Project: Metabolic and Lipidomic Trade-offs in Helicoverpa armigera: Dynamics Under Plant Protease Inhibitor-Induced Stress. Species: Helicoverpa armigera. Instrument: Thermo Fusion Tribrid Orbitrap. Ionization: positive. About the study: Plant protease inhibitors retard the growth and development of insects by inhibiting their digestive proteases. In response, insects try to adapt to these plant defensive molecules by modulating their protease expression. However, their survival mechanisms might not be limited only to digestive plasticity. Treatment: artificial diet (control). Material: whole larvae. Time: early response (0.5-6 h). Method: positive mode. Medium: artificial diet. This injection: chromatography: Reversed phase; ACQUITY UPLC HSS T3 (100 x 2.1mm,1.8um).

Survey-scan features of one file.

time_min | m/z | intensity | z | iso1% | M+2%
15.69 | 226.9617 | 4.8e4 | - | - | -
15.69 | 633.5817 | 4.6e4 | - | - | -
15.72 | 233.2142 | 1.3e5 | - | - | -
15.72 | 1089.0148 | 1.0e5 | 1 | 94 | -
15.72 | 1032.8271 | 8.8e4 | - | - | -
15.72 | 233.2179 | 8.4e4 | - | - | -
15.72 | 1070.9439 | 7.4e4 | 1 | 83 | -
15.72 | 1102.9947 | 6.8e4 | - | - | -
15.72 | 1047.7788 | 6.5e4 | - | - | -
15.72 | 239.7182 | 6.3e4 | - | - | -
15.72 | 226.7136 | 5.8e4 | - | - | -
15.72 | 600.4682 | 4.8e4 | - | - | -
15.75 | 932.8192 | 1.7e5 | - | - | -
15.75 | 932.9350 | 1.3e5 | - | - | -
15.75 | 1007.9394 | 8.0e4 | - | - | -
15.75 | 1031.8226 | 7.5e4 | - | - | -
15.75 | 969.7623 | 6.8e4 | - | - | -
15.75 | 1116.0346 | 5.7e4 | - | - | -
15.75 | 834.8186 | 4.8e4 | - | - | -
15.75 | 371.3154 | 4.8e4 | - | - | -
15.78 | 914.8532 | 4.3e5 | - | - | -
15.78 | 953.7952 | 1.7e5 | 1 | 60 | -
15.78 | 735.7594 | 8.6e4 | - | - | -
15.78 | 233.4685 | 4.8e4 | - | - | -
15.78 | 850.8230 | 4.7e4 | - | - | -
15.81 | 989.8507 | 9.8e5 | 1 | 74 | -
15.81 | 832.8120 | 1.8e5 | - | - | -
15.81 | 927.7791 | 1.5e5 | 1 | 63 | -
15.81 | 1032.9540 | 1.1e5 | 1 | 67 | -
15.81 | 1015.8672 | 8.8e4 | 1 | 68 | -
15.84 | 895.8525 | 4.6e5 | 1 | 36 | -
15.84 | 858.8278 | 1.1e5 | 1 | 58 | -
15.84 | 979.8125 | 9.6e4 | - | - | -
15.84 | 937.8774 | 6.3e4 | - | - | -
15.84 | 1105.0102 | 6.0e4 | - | - | -
15.87 | 977.8507 | 1.1e6 | 1 | 65 | -
15.87 | 951.8353 | 1.1e6 | 1 | 68 | -
15.87 | 925.8201 | 6.7e5 | 1 | 56 | 19
15.87 | 1131.0253 | 1.3e5 | - | - | -
15.87 | 1183.0544 | 1.2e5 | 1 | 108 | -
15.87 | 976.9078 | 1.1e5 | - | - | -
15.87 | 967.8101 | 9.3e4 | - | - | -
15.87 | 1058.9678 | 7.0e4 | 1 | 94 | -
15.87 | 884.8450 | 4.9e4 | - | - | -
15.87 | 1161.9962 | 4.8e4 | - | - | -
15.87 | 1005.8268 | 4.8e4 | 1 | 101 | -
15.90 | 1003.8663 | 1.6e5 | 1 | 78 | -
15.90 | 800.6535 | 4.7e4 | - | - | -
15.93 | 916.8697 | 3.3e5 | 1 | 76 | -
15.93 | 890.8538 | 2.5e5 | 1 | 70 | 23
15.93 | 1157.0397 | 1.6e5 | 1 | 102 | -
15.93 | 864.8385 | 1.2e5 | 1 | 52 | -
15.93 | 1024.9264 | 6.6e4 | 1 | 90 | 70
15.93 | 921.8241 | 6.6e4 | - | - | -
15.93 | 423.7764 | 5.7e4 | - | - | -
15.93 | 383.3307 | 4.9e4 | - | - | -
15.93 | 485.2897 | 4.8e4 | - | - | -
15.93 | 279.0931 | 4.6e4 | - | - | -
15.96 | 955.8110 | 1.6e5 | - | - | -
15.96 | 1132.0300 | 1.1e5 | - | - | -
15.99 | 353.2320 | 1.1e5 | - | - | -
15.99 | 986.9652 | 1.1e5 | - | - | -
15.99 | 233.7182 | 5.6e4 | - | - | -
15.99 | 961.9727 | 5.3e4 | - | - | -
16.02 | 910.8715 | 4.2e5 | 1 | 23 | -
16.02 | 1038.9439 | 1.5e5 | 1 | 86 | 64
16.02 | 1033.8376 | 1.0e5 | 1 | 74 | -
16.02 | 1098.9727 | 9.3e4 | 1 | 89 | 47
16.02 | 240.2221 | 6.6e4 | - | - | -
16.02 | 1072.9591 | 5.6e4 | 1 | 68 | -
16.02 | 452.3944 | 5.6e4 | - | - | -
16.02 | 1125.9936 | 5.5e4 | - | - | -
16.02 | 246.7259 | 4.7e4 | - | - | -
16.02 | 240.4728 | 4.5e4 | - | - | -
16.05 | 1015.9322 | 3.1e5 | 1 | 20 | -
16.05 | 1007.8434 | 1.8e5 | 1 | 97 | -
16.05 | 1059.8543 | 8.2e4 | 1 | 90 | -
16.05 | 915.8256 | 5.1e4 | - | - | -
16.05 | 1023.8098 | 4.9e4 | 1 | 66 | -
16.05 | 1124.9908 | 4.3e4 | - | - | -
16.05 | 1101.8260 | 4.3e4 | - | - | -
16.08 | 338.3415 | 5.2e5 | 1 | 28 | -
16.08 | 1017.8818 | 3.5e5 | 1 | 68 | -
16.08 | 981.8255 | 2.9e5 | 1 | 60 | -
16.08 | 956.8144 | 1.1e5 | 1 | 41 | -
16.08 | 424.3631 | 6.5e4 | - | - | -
16.08 | 1034.9676 | 4.7e4 | - | - | -
16.08 | 942.8842 | 4.5e4 | - | - | -
16.08 | 878.8552 | 4.4e4 | - | - | -
16.11 | 860.8435 | 1.5e5 | 1 | 53 | -
16.14 | 923.8837 | 6.2e5 | 1 | 36 | 8
16.14 | 663.4538 | 5.8e5 | - | - | -
16.14 | 969.8255 | 8.6e4 | - | - | -
16.17 | 979.8663 | 1.1e6 | 1 | 64 | 23
16.17 | 953.8511 | 9.4e5 | 1 | 63 | 20
16.17 | 1026.9428 | 3.1e5 | 1 | 87 | -
16.17 | 1005.8822 | 3.0e5 | 1 | 81 | -
16.17 | 927.8365 | 1.7e5 | - | - | -
16.17 | 1159.0524 | 6.5e4 | 1 | 101 | -
16.17 | 1185.0674 | 6.4e4 | 1 | 90 | -
